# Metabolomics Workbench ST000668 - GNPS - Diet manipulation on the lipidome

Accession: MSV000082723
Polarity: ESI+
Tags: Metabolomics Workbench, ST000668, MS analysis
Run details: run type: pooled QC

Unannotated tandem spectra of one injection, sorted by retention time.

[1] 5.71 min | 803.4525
219.1743 (100), 220.1777 (75), 221.1804 (16), 786.5331 (28)

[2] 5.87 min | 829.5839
184.0731 (12), 219.1724 (6), 757.5529 (6), 780.5540 (100), 817.5428 (8), 829.5834 (49)

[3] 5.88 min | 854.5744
184.0732 (15), 780.5518 (15), 829.5784 (13), 830.5687 (100), 836.6171 (6), 842.5770 (66), 854.5675 (51)

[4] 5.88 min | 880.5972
264.2688 (31), 502.4977 (12), 520.5085 (100), 538.5177 (16), 603.5347 (57), 682.5613 (6), 780.5516 (4), 829.5873 (6), 830.5691 (37), 836.6149 (6), 842.5795 (26), 844.6140 (95), 854.5656 (29), 862.6244 (87), 863.5610 (12), 863.6269 (8), 880.5864 (15)

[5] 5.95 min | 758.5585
184.0729 (17), 185.0754 (4), 186.0772 (1), 542.4886 (5), 666.4819 (7), 706.5822 (1), 725.5557 (20), 758.5605 (100)

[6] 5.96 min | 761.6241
184.0726 (41), 703.5741 (93), 758.5614 (100), 761.6127 (19)

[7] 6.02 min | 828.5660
184.0725 (19), 623.5016 (8), 645.4843 (100), 768.5529 (91), 769.4767 (96), 810.5958 (30), 825.9001 (6)

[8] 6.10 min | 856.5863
184.0727 (18), 725.5565 (3), 785.5785 (50), 838.6245 (3), 856.5848 (100)

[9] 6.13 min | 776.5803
184.0726 (32), 744.5510 (100), 776.5763 (34)

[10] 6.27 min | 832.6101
184.0729 (75), 808.5754 (18), 810.5875 (100)

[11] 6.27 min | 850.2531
184.0726 (14), 355.0682 (4), 810.5839 (6), 832.5832 (100), 850.2495 (12)

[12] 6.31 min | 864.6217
184.0724 (9), 645.4835 (16), 769.4771 (17), 806.5681 (36), 807.5692 (39), 828.5498 (100), 864.6251 (9)

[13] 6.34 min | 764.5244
184.0725 (5), 579.5336 (37), 623.5029 (86), 764.5305 (100)

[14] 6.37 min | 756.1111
184.0726 (51), 185.0754 (6), 718.5916 (100)

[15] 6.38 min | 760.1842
124.9995 (5), 184.0724 (100), 185.0754 (32), 186.0772 (10), 758.1395 (4)

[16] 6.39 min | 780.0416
184.0727 (81), 185.0758 (19), 186.0775 (6), 597.4832 (12), 721.4757 (14), 758.5665 (27), 759.5706 (65), 760.5732 (100)

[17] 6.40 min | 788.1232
184.0720 (17), 597.4843 (11), 721.4739 (14), 758.5656 (20), 759.5701 (35), 760.5710 (28), 780.5480 (100), 782.5682 (17), 783.5704 (31), 784.5762 (18)

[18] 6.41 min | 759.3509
86.0973 (4), 124.9994 (9), 184.0723 (100), 184.8629 (4), 184.9592 (7), 185.0745 (30), 757.1409 (19)

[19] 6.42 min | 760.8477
184.0724 (100), 185.0753 (43), 186.0772 (20), 758.1411 (9)

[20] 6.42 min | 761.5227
184.0731 (100), 185.0759 (36), 186.0773 (22), 759.1374 (4)

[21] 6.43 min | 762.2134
184.0728 (100), 185.0757 (41), 186.0770 (34), 187.0792 (5), 760.5737 (9)

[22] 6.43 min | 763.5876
184.0718 (28), 185.0751 (11), 186.0763 (12), 761.5765 (100), 763.5806 (34)

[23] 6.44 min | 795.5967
184.0725 (24), 579.5320 (100), 625.5140 (25), 758.5667 (90), 761.5734 (11), 762.5781 (17), 763.5826 (11), 766.5669 (68), 778.5576 (13)

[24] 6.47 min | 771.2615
184.0723 (28), 313.2720 (7), 599.5021 (100), 740.5201 (92), 758.5682 (7), 759.5715 (7), 760.5768 (5)

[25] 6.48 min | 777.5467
184.0726 (16), 478.3276 (8), 502.3280 (10), 575.5016 (4), 599.5007 (25), 740.5195 (25), 758.5686 (11), 759.5687 (10), 760.5773 (7), 770.5698 (6), 771.5711 (100)

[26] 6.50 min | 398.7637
86.1049 (6), 124.9972 (15), 163.0155 (7), 319.1925 (8), 319.2046 (5), 337.2024 (100), 338.1982 (11), 379.2507 (16)

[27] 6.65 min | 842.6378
184.0728 (21), 601.5176 (12), 742.5424 (13), 760.5745 (5), 784.5852 (100), 818.6036 (43), 842.6375 (22)

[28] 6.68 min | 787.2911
184.0734 (100), 185.0760 (26), 186.0775 (17), 772.5854 (60), 784.5853 (6)

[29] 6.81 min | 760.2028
184.0728 (100), 742.5721 (6), 758.1503 (9)

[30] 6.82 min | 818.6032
184.0734 (32), 760.5862 (41), 818.6078 (100)
